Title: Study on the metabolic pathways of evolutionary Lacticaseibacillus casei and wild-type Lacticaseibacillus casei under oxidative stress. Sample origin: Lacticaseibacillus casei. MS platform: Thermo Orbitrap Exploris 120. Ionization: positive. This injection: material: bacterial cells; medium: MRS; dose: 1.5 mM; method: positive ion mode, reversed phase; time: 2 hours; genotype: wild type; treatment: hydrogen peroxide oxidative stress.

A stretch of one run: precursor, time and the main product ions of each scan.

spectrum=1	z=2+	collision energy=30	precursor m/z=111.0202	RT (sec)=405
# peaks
78.9989 39
83.9968 13
88.0042 27
90.5069 100
91.5047 8
99.5122 53
111.0202 66
115.9639 12
131.5333 6
138.9800 7
//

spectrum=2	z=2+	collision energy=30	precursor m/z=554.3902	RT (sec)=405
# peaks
131.0707 2
133.0859 25
155.0703 5
177.1120 7
307.2627 3
311.2945 100
312.2979 14
536.5401 7
785.4139 7
829.4390 4
//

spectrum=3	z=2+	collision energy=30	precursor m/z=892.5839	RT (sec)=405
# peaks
155.0709 2
177.1121 10
184.0743 2
239.1501 2
283.1756 2
309.2788 100
310.2819 12
327.2011 2
810.4925 3
892.5739 36
//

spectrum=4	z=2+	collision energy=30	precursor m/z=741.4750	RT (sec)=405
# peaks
184.0729 4
306.2792 12
307.2831 8
309.2787 19
310.2820 5
741.4770 100
1155.6360 13
1156.6337 8
1199.6670 7
1200.6615 4
//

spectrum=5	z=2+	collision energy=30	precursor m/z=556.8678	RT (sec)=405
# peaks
133.0860 14
284.2950 13
311.2945 100
312.2973 15
538.5206 49
539.5238 13
785.4141 83
786.4172 25
829.4394 28
919.5955 13
//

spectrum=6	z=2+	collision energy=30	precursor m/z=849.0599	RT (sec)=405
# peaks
155.0704 2
175.0964 2
177.1122 10
184.0733 4
239.1488 3
283.1737 3
287.1473 2
309.2788 100
310.2820 18
668.6500 3
//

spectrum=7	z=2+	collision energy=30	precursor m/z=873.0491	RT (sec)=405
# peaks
309.2786 100
310.2815 16
481.2620 10
525.2874 11
575.5040 21
599.5037 11
1419.7983 55
1420.7955 25
1463.8434 16
1507.9305 9
//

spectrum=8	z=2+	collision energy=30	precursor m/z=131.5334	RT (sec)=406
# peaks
78.9989 10
86.0964 22
88.0042 11
90.5069 73
91.5046 10
99.5122 52
111.0202 100
111.5219 8
112.0178 14
131.5335 14
//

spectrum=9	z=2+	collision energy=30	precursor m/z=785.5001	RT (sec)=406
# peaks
184.0733 100
185.0768 9
309.2787 11
310.2823 2
481.2650 1
785.5086 38
1243.6888 7
1244.6929 4
1287.7191 3
1288.7239 2
//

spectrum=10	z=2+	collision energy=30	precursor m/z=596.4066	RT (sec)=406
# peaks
133.0860 16
204.1019 100
307.2634 25
323.1517 19
338.1750 19
378.2062 11
445.2619 9
512.3163 18
578.5872 15
596.4092 58
//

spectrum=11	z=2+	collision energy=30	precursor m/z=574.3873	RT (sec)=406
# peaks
121.1011 9
123.1171 14
133.0858 60
137.1328 8
155.0702 16
177.1118 18
245.2262 8
264.2690 9
307.2630 100
308.2679 14
//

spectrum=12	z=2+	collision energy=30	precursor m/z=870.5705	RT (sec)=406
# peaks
155.0704 3
175.0965 2
177.1121 10
184.0732 3
283.1741 2
307.2622 2
309.2788 100
310.2821 16
311.2946 4
788.4801 2
//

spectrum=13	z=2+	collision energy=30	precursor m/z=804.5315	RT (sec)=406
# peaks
155.0698 3
177.1120 10
184.0736 12
239.1491 3
282.2802 5
309.2789 100
310.2823 14
623.6157 12
624.6036 10
804.5278 24
//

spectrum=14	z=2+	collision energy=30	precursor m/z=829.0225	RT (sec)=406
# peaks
184.0731 11
309.2787 100
310.2820 21
481.2628 11
830.5387 16
1331.7438 60
1332.7466 33
1333.7538 12
1375.7792 20
1376.7825 13
//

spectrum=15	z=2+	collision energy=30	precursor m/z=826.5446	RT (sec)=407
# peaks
155.0705 4
177.1121 10
184.0731 7
239.1487 2
262.2522 4
283.1740 2
309.2786 100
310.2821 20
311.2912 4
646.6179 3
//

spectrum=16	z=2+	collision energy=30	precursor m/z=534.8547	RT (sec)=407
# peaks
311.2945 100
312.2978 17
741.3878 88
742.3914 23
785.4136 35
786.4153 10
875.5664 14
919.5933 10
1047.6417 11
1051.6742 19
//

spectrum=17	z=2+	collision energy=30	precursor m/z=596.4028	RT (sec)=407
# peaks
133.0861 18
204.1019 100
307.2630 32
323.1516 18
338.1754 14
378.2056 9
445.2615 7
512.3163 18
578.5876 13
596.4091 48
//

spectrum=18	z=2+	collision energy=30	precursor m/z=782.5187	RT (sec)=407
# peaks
155.0702 3
175.0971 3
177.1121 9
184.0734 100
185.0773 3
239.1494 3
264.2693 6
309.2789 90
310.2824 18
311.2894 3
//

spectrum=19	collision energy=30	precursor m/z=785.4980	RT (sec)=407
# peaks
86.0964 4
87.0440 2
89.0597 4
124.9997 2
133.0860 2
184.0732 100
185.0768 8
309.2788 11
310.2819 2
785.4971 15
//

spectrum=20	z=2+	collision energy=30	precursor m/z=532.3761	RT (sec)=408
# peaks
111.0442 4
133.0860 21
155.0702 5
177.1119 6
307.2634 7
311.2946 100
312.2982 15
741.3876 22
785.4142 15
1047.6531 5
//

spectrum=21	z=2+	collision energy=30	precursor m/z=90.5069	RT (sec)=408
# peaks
44.0495 100
53.7347 5
113.9554 5
120.2425 5
126.4167 5
175.6817 4
//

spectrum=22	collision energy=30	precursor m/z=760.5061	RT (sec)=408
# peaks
86.0964 4
87.0440 2
89.0597 8
124.9997 2
133.0860 5
184.0732 100
185.0766 7
186.0778 2
309.2787 11
310.2823 2
//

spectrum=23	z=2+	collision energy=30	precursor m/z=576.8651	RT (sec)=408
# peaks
133.0861 39
265.0447 27
307.2631 78
311.2944 39
334.2412 22
352.2517 21
829.4396 100
830.4416 29
873.4653 42
915.5631 14
//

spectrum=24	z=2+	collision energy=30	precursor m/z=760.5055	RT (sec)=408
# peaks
177.1118 1
184.0733 100
185.0767 7
186.0781 2
309.2789 13
310.2820 2
//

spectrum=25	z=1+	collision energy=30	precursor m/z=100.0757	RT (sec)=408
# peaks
59.0604 3
100.0757 100
//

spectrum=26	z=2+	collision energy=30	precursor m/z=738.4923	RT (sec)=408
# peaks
177.1121 9
195.1222 4
304.2640 6
305.2480 3
306.2796 3
307.2600 4
309.2788 100
310.2823 15
433.2323 23
457.2309 5
//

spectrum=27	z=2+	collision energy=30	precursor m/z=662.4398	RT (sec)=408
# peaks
155.0701 10
177.1118 14
299.2581 7
307.2632 100
308.2663 15
313.2738 20
439.2022 11
495.2660 94
551.3287 77
607.3905 22
//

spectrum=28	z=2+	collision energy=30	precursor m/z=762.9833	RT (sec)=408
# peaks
184.0733 100
185.0768 17
186.0779 8
309.2788 57
310.2827 9
457.2331 15
1199.6627 40
1200.6630 18
1243.6923 20
1244.6887 9
//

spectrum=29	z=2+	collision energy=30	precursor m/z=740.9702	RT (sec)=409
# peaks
184.0733 14
306.2795 48
307.2836 30
309.2788 100
310.2824 22
1155.6351 68
1156.6378 42
1199.6626 33
1200.6677 21
1463.9142 13
//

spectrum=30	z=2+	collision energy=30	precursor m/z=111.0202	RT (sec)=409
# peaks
78.9990 40
83.9968 13
88.0042 20
90.5069 100
91.5047 10
99.5122 54
111.0202 74
115.9640 11
131.5334 7
138.9801 7
//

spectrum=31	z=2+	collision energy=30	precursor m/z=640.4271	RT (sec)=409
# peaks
133.0860 57
155.0704 11
177.1122 15
264.2688 18
282.2791 27
300.2899 31
307.2632 100
308.2668 15
604.6042 10
622.6130 70
//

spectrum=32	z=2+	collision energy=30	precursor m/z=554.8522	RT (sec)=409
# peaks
133.0859 67
177.1122 18
307.2632 66
311.2945 86
536.5413 18
785.4141 100
786.4165 26
829.4391 56
915.5641 16
1091.6661 19
//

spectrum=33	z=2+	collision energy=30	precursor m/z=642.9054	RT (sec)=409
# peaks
248.1283 19
307.2631 60
624.4423 74
624.6016 12
625.4459 28
961.5186 100
962.5213 36
1005.5485 25
1047.6414 14
1091.6676 13
//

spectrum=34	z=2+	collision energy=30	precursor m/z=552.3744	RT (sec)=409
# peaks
119.0854 13
121.1013 13
123.1166 16
133.0862 58
133.1012 13
155.0703 13
177.1115 15
307.2633 100
308.2670 21
460.3690 12
//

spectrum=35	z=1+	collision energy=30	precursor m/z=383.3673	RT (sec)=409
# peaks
81.0699 38
95.0856 44
97.1012 29
109.1011 49
135.1169 44
147.1167 72
149.1324 26
161.1326 59
175.1478 28
383.3695 100
//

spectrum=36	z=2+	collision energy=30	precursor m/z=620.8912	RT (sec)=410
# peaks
133.0867 26
264.2689 13
307.2632 68
605.4764 26
917.4924 100
918.4962 33
959.5900 13
961.5175 28
1003.6215 13
1047.6460 13
//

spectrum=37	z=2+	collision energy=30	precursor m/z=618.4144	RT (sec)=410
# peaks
133.0860 56
155.0702 12
177.1121 14
295.1194 9
307.2632 100
308.1287 9
308.2668 19
600.4537 14
603.4600 12
604.4722 24
//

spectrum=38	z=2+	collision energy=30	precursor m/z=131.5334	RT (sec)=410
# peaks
78.9989 10
86.0964 23
88.0042 10
90.5069 69
91.5046 7
99.5122 52
111.0201 100
111.5218 9
112.0178 11
131.5334 12
//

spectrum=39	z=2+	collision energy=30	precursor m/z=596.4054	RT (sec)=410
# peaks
133.0860 24
177.1121 6
204.1018 100
307.2631 38
323.1514 15
338.1747 8
378.2057 7
512.3152 12
578.5873 11
596.4091 40
//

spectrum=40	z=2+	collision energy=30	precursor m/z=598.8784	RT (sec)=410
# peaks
133.0861 34
177.1116 11
307.2633 62
308.2664 12
873.4658 100
874.4693 33
917.4927 35
918.4926 11
959.5932 13
1003.6179 15
//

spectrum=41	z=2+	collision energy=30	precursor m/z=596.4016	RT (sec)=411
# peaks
133.0859 47
155.0702 12
177.1120 15
204.1018 100
307.2630 90
308.2664 14
323.1512 16
512.3156 15
578.5870 12
596.4089 36
//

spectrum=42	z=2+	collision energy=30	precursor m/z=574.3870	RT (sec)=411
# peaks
121.1014 6
123.1165 10
131.0704 6
133.0859 58
137.1326 6
155.0701 14
177.1123 16
245.2252 7
307.2629 100
308.2658 13
//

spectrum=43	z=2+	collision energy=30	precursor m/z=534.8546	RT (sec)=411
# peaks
133.0860 24
307.2632 47
311.2946 89
741.3877 71
745.4196 100
746.4230 29
785.4152 27
789.4449 58
1047.6458 29
1051.6763 34
//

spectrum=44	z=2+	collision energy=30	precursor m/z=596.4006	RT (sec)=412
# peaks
133.0860 76
134.0895 10
155.0703 12
177.1120 19
204.1020 73
205.1048 28
307.2632 100
308.2664 56
323.1518 11
578.5875 12
//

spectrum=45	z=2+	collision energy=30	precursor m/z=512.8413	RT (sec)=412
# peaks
133.0860 25
307.2627 29
311.2944 100
697.3618 98
698.3645 23
701.3912 74
741.3882 54
745.4192 61
1003.6169 53
1007.6472 47
//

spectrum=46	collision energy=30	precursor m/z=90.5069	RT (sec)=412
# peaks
44.0495 100
72.0806 5
//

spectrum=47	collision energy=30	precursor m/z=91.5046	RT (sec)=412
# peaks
44.5064 84
45.0528 100
88.1900 92
//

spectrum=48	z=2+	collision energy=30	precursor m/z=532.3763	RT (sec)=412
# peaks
119.0861 13
133.0860 87
177.1123 21
307.2632 100
311.2944 69
312.2977 13
741.3870 80
785.4136 51
871.5381 12
1047.6421 24
//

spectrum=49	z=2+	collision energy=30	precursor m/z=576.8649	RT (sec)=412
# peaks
133.0857 18
307.2632 59
829.4395 100
830.4432 30
873.4650 48
874.4690 15
915.5657 11
959.5944 12
1003.6204 12
1135.6953 13
//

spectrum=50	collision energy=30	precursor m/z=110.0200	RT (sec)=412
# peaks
42.0338 21
68.9934 10
77.9987 72
78.9990 34
87.0040 35
88.0043 44
89.0083 29
90.0083 9
98.0136 9
110.0200 100
//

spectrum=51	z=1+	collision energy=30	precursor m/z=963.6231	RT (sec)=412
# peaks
107.0613 1
107.0715 5
963.6215 100
//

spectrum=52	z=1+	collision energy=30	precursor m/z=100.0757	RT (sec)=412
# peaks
59.0604 4
100.0757 100
//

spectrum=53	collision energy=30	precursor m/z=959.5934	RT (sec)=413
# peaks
111.0440 2
125.0597 1
133.0858 6
155.0702 2
177.1119 1
307.2630 3
308.2656 1
311.2943 52
312.2977 17
959.5907 100
//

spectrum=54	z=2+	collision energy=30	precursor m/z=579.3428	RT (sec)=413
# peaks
133.0860 10
307.2635 7
311.2946 21
312.2979 9
579.3410 100
833.4702 9
834.4753 3
877.4980 3
1135.6978 9
1136.7006 5
//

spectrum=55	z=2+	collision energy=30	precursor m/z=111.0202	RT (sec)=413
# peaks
78.9990 40
83.9967 14
88.0042 20
90.5069 100
91.5046 7
99.5122 57
111.0202 66
115.9640 11
131.5336 7
138.9801 9
//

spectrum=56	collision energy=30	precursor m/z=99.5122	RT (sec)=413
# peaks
58.0290 100
69.0336 98
82.0649 66
83.0856 72
//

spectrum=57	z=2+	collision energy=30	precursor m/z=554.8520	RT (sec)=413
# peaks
133.0861 22
307.2630 56
785.4138 100
786.4182 28
829.4401 59
830.4420 19
871.5383 12
915.5609 13
959.5887 11
1091.6697 16
//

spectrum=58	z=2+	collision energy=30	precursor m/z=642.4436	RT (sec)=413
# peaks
177.1121 16
248.1281 22
282.2789 10
300.2897 9
307.2630 60
308.2658 8
623.6173 21
624.4423 100
624.5981 14
642.4343 9
//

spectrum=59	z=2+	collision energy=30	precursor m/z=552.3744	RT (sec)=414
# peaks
121.1014 7
123.1169 13
131.0706 7
133.0860 65
133.1010 9
155.0701 15
177.1118 14
245.2269 8
307.2632 100
308.2668 15
//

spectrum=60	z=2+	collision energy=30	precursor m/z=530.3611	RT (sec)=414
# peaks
111.0442 15
121.1011 9
123.1169 10
133.0860 68
155.0702 18
177.1121 18
245.2268 9
263.2365 7
307.2631 100
308.2661 21
//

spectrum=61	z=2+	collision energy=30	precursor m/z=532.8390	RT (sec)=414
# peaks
133.0859 16
307.2631 43
741.3877 100
742.3906 36
785.4131 77
786.4172 27
871.5403 15
915.5676 14
1047.6448 27
1048.6464 15
//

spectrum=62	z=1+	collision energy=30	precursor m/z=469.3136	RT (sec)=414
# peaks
89.0597 1
469.3133 100
//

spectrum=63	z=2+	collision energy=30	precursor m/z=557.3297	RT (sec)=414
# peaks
133.0860 9
307.2633 7
311.2945 20
312.2977 10
557.3298 100
789.4458 11
790.4509 4
833.4661 4
1091.6702 16
1092.6721 7
//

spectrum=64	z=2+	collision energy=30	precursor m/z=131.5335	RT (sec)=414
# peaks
78.9989 11
86.0964 21
88.0042 11
90.5069 75
91.5046 9
99.5121 55
111.0201 100
111.5218 10
112.0178 12
131.5334 13
//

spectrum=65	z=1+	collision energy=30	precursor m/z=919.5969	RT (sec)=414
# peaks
918.5707 1
919.1070 1
919.5945 100
919.9786 1
920.0731 1
//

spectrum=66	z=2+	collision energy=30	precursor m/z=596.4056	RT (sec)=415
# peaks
133.0861 7
204.1019 100
307.2631 12
323.1514 15
338.1756 7
378.2067 6
445.2621 4
512.3160 12
578.5875 10
596.4096 33
//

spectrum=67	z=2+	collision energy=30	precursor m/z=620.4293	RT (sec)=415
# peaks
133.0860 74
177.1120 22
264.2693 12
282.2802 7
307.2632 100
308.2670 16
309.2782 9
604.4726 13
605.4761 34
917.4853 7
//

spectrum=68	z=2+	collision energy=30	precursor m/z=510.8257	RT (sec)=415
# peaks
109.1012 21
133.0860 39
307.2630 55
697.3609 94
698.3644 23
741.3873 100
742.3905 24
827.5128 17
1003.6180 48
1004.6196 22
//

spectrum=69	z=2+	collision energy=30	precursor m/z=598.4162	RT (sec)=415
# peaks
131.0703 7
133.0860 80
135.1168 6
177.1119 23
204.1019 14
205.1053 9
289.2535 6
307.2632 100
308.2667 16
873.4649 13
//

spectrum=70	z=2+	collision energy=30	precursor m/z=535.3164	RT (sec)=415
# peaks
133.0861 6
281.0511 7
299.0620 6
307.2627 9
311.2944 10
535.3159 100
745.4185 15
789.4448 9
1047.6433 29
1048.6456 13
//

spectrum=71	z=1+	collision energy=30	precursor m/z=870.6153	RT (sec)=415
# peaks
95.0855 5
99.0440 5
109.1011 3
111.0440 4
133.0859 13
155.0704 3
307.2631 17
309.2779 2
311.2944 100
312.2975 3
//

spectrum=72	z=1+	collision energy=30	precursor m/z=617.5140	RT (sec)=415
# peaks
67.0542 16
81.0698 34
83.0855 17
95.0855 33
109.1011 26
525.4656 16
543.4771 15
599.5030 20
602.4567 16
617.5062 100
//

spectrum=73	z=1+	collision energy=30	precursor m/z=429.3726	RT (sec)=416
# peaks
57.0699 11
71.0855 11
85.1011 8
163.1117 17
165.0909 100
177.0909 11
191.1066 11
205.1223 16
219.1378 9
429.3738 19
//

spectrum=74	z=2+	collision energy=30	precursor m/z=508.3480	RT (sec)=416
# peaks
109.1012 25
111.0441 13
121.1013 9
123.1170 13
133.0860 65
155.0702 17
177.1122 18
245.2268 12
307.2632 100
308.2666 15
//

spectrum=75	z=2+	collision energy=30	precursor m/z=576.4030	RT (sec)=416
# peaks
121.1011 10
123.1168 14
133.0860 77
177.1120 25
245.2273 8
307.2632 100
308.2666 15
334.2410 13
352.2513 12
829.4364 12
//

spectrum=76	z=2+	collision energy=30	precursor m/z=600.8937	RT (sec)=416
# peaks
133.0861 26
135.1167 14
263.2371 12
307.2630 49
877.4976 100
878.4996 32
921.5233 33
922.5252 11
963.6191 12
1007.6548 12
//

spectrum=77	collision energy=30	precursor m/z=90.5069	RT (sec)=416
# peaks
42.8849 4
44.0495 100
46.1373 4
51.4198 4
72.1084 4
84.1859 4
//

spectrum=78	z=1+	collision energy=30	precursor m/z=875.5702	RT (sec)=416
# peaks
875.1199 1
875.2113 1
875.5688 100
876.0219 1
//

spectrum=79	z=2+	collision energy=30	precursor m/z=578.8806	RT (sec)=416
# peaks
133.0858 19
307.2631 42
311.2948 14
550.4247 14
833.4713 100
834.4748 30
877.4984 41
878.4997 12
919.5917 10
963.6245 11
//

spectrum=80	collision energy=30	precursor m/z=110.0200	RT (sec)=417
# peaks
42.0338 21
68.9934 9
77.9987 74
78.9989 32
87.0040 40
88.0042 47
89.0083 31
90.0082 9
98.0136 12
110.0200 100
//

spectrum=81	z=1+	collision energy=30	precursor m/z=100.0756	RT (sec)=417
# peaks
59.0604 4
100.0756 100
//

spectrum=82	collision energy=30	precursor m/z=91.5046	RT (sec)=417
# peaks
42.9419 89
51.5710 93
73.8306 94
75.5071 100
84.5481 97
//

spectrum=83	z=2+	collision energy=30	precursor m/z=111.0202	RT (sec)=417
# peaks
78.9989 40
83.9968 12
88.0042 23
90.5069 100
91.0089 7
91.5045 9
99.5122 56
111.0202 69
115.9641 11
138.9800 8
//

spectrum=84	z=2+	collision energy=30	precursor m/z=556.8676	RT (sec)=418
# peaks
133.0860 24
177.1121 9
307.2632 39
311.2945 36
789.4454 100
790.4491 27
833.4714 49
834.4753 15
919.5980 10
1095.7014 11
//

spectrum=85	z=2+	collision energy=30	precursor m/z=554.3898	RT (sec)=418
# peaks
121.1011 7
123.1166 10
131.0704 10
133.0859 90
135.1164 6
177.1120 27
307.2632 100
308.2661 18
536.5405 10
785.4139 6
//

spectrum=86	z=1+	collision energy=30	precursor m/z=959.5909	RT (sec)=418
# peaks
133.0859 1
307.2631 3
308.2662 1
311.2942 1
959.5905 100
//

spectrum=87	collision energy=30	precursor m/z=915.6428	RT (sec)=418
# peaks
133.0859 40
307.2630 87
308.2666 41
311.2944 100
312.2973 48
//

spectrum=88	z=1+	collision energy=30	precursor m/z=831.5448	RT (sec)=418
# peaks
184.0732 2
650.6449 1
651.6473 1
831.5428 100
//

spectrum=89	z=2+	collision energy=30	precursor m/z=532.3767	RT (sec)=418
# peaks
121.1013 7
123.1170 10
131.0704 7
133.0859 96
177.1120 26
245.2262 9
307.2631 100
308.2662 15
741.3867 9
785.4155 10
//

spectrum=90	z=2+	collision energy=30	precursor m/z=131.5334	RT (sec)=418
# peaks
78.9989 11
86.0964 25
88.0043 12
90.5069 78
91.5046 9
99.5122 54
111.0202 100
111.5219 8
112.0179 11
131.5335 11
//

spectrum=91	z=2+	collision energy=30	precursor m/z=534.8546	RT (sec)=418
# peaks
133.0860 30
177.1120 10
307.2631 35
311.2944 78
312.2978 16
745.4193 100
746.4229 27
789.4447 61
790.4482 16
1051.6735 15
//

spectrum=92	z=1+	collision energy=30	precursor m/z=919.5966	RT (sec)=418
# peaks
918.5733 3
919.1095 1
919.5939 100
919.9808 1
920.0754 1
//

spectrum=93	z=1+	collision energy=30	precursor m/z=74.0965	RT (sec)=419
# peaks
46.0652 4
74.0964 100
//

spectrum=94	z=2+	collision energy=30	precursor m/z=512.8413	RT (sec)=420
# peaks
109.1012 13
133.0860 23
307.2629 33
311.2945 40
701.3927 100
702.3956 23
745.4190 81
746.4244 22
1007.6501 30
1008.6548 14
//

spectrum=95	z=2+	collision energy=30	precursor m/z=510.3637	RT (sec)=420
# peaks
109.1011 22
121.1014 9
123.1168 12
131.0698 8
133.0860 100
137.1329 7
177.1121 29
245.2261 7
307.2631 89
308.2674 13
//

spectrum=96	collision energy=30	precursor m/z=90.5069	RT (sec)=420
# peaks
44.0495 100
//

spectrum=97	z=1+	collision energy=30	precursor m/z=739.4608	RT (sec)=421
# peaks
81.0698 1
89.0596 2
95.0855 1
133.0859 1
307.2629 3
308.2663 1
311.2942 2
312.2976 1
739.4589 100
//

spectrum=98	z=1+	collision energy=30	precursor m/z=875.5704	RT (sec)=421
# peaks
874.5579 1
875.1182 1
875.2117 1
875.5688 100
876.0191 1
//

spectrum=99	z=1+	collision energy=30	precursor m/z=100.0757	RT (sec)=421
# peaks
59.0604 4
100.0756 100
//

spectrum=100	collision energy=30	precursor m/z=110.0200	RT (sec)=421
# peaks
42.0338 23
68.9934 11
77.9987 80
78.9989 34
87.0040 38
88.0042 49
89.0083 30
90.0081 9
98.0136 11
110.0200 100
//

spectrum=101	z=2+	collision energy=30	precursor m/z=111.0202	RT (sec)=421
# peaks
78.9990 42
83.9968 14
88.0043 21
90.5070 100
91.5046 8
99.5122 50
111.0202 61
115.9641 11
133.9745 6
138.9800 8
//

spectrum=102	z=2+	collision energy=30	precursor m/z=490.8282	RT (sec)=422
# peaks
109.1012 12
123.1166 6
133.0859 6
307.2631 28
657.3670 84
658.3691 23
701.3925 100
702.3967 26
963.6226 46
964.6245 23
//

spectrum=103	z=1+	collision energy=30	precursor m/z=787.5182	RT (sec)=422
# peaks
86.0963 1
184.0732 18
185.0767 2
787.5165 100
//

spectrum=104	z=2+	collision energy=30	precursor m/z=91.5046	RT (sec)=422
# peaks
43.2105 100
56.1915 96
60.2424 94
89.9535 93
//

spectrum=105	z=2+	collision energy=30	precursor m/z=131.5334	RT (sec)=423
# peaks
78.9989 12
86.0964 22
88.0042 12
90.5069 80
91.5046 9
99.5121 55
111.0201 100
111.5218 9
112.0178 11
131.5334 12
//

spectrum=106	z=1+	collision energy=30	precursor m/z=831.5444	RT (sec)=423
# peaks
184.0732 2
282.2795 1
355.0693 1
650.6433 1
651.6472 1
831.5428 100
//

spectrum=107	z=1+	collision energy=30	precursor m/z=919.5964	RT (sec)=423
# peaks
311.2941 1
919.5945 100
//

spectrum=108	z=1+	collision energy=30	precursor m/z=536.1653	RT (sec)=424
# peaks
73.0469 23
147.0657 13
149.0449 48
281.0511 82
299.0618 100
322.0777 23
326.9659 13
344.9764 20
359.0286 15
415.0368 35
//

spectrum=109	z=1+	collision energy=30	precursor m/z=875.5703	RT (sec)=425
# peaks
311.2941 1
875.5692 100
//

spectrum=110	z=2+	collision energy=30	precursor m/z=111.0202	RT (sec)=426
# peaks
69.9937 6
78.9990 38
83.9968 15
88.0043 21
90.5070 100
91.5046 10
99.5122 49
111.0202 56
115.9641 12
138.9801 7
//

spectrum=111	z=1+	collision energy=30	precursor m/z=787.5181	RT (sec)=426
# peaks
184.0732 6
185.0767 1
787.5166 100
//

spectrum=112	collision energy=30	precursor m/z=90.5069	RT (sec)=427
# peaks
44.0495 100
72.0811 8
78.9991 5
88.0038 6
//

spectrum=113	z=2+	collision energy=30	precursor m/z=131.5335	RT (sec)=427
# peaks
78.9990 13
86.0965 20
88.0043 12
90.5070 82
91.5046 11
99.5122 59
111.0202 100
111.5219 9
112.0179 14
131.5335 11
//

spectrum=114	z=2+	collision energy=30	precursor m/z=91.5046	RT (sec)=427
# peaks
56.5457 89
66.0688 100
67.3860 84
67.3908 80
71.9564 89
96.1521 98
131.7746 88
//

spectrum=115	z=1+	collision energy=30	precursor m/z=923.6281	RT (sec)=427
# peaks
923.1347 1
923.6269 100
924.0076 1
924.1061 1
//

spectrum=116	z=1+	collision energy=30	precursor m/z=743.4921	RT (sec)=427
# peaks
184.0733 1
743.4907 100
//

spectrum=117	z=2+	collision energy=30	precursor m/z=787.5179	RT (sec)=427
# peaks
184.0733 11
185.0765 1
789.5237 100
790.5268 3
//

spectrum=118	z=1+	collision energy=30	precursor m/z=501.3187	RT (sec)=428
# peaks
307.2634 1
501.3170 100
//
